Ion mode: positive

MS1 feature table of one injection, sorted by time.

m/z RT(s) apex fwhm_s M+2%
278.607 392 5.3e3 4 -
468.309 393 2.9e4 5 -
361.234 393 1.8e4 12 -
319.223 393 1.2e4 3 -
489.278 393 1.1e4 3 -
279.233 393 9.5e3 4 -
428.340 393 6.4e3 7 -
301.609 393 5.2e3 6 -
406.277 393 2.4e4 4 -
283.261 393 9.8e3 3 -
490.284 393 6.7e3 4 -
156.042 393 5.6e3 29 -
297.243 393 5.5e3 4 -
399.174 393 7.4e3 3 -
97.992 393 2.2e4 31 -
452.375 393 1.2e4 4 -
411.094 393 1.2e4 3 24
472.360 393 5.7e3 18 -
411.089 394 1.1e4 3 26
428.333 394 6.7e3 5 -
61.009 394 6.2e3 32 -
621.294 394 7.4e3 6 -
326.380 394 5.3e3 3 -
637.265 395 6.7e3 6 -
637.260 395 7.1e3 5 -
225.914 395 5.2e3 3 -
512.307 395 1.5e4 3 -
491.283 395 1.0e4 5 -
562.243 396 8.6e3 11 -
414.357 396 2.6e4 3 -
440.409 396 2.1e4 3 -
252.643 396 1.4e4 3 -
461.230 396 1.2e4 4 -
358.367 396 5.2e3 3 -
355.284 397 7.7e3 3 -
243.647 397 2.7e4 5 -
965.561 397 1.7e4 3 21
310.310 397 1.6e4 4 -
446.302 397 1.5e4 4 -
565.256 397 1.2e4 6 -
390.276 397 8.4e3 4 -
244.645 397 6.4e3 4 -
632.216 397 5.5e3 5 -
727.564 397 5.3e3 6 -
443.248 397 2.6e4 4 -
482.234 397 2.4e4 5 -
270.609 397 1.7e4 5 -
520.233 397 1.4e4 5 47
505.318 397 7.0e3 3 -
518.320 397 6.8e3 4 -
475.798 397 5.5e3 3 -
532.380 398 3.1e4 2 -
273.667 398 2.5e4 3 -
441.207 398 1.9e4 5 -
780.535 398 1.0e4 5 -
525.305 398 1.5e4 4 -
528.340 398 1.4e4 3 -
586.325 398 6.1e3 3 -
485.276 398 1.0e4 3 -
485.785 398 5.7e3 3 -
309.279 399 3.7e4 3 -
293.665 399 2.5e4 4 -
468.531 399 1.1e4 3 -
450.294 399 2.0e4 5 -
253.633 399 1.9e4 4 -
463.214 399 9.3e3 3 -
490.286 399 1.7e4 4 -
81.522 399 1.9e4 33 -
463.209 399 9.8e3 4 -
736.480 400 8.7e3 3 -
473.264 400 6.3e3 5 -
510.585 400 1.3e4 3 -
594.309 400 1.1e4 3 -
766.528 400 7.2e3 4 -
280.157 401 5.6e3 3 -
692.458 401 8.1e3 2 -
506.318 402 1.9e4 2 -
722.502 402 1.1e4 5 -
350.325 402 3.0e4 4 -
305.269 402 3.0e4 4 -
151.097 402 7.7e3 4 -
371.271 402 4.0e4 6 -
349.295 402 1.5e4 4 -
394.352 402 6.3e3 3 -
228.233 403 1.9e4 4 -
464.814 403 2.3e4 3 -
465.536 403 1.5e4 4 -
465.709 403 8.5e3 3 -
461.230 403 5.9e3 5 -
965.557 403 5.3e3 4 -
483.288 403 2.2e4 4 -
678.475 403 1.6e4 4 10
490.264 403 1.1e4 3 -
270.605 403 1.1e4 2 -
252.640 403 8.6e3 3 -
426.357 404 1.5e4 3 -
447.218 404 1.3e4 5 -
477.287 404 1.1e4 4 -
780.544 404 8.8e3 6 -
293.610 404 6.9e3 4 -
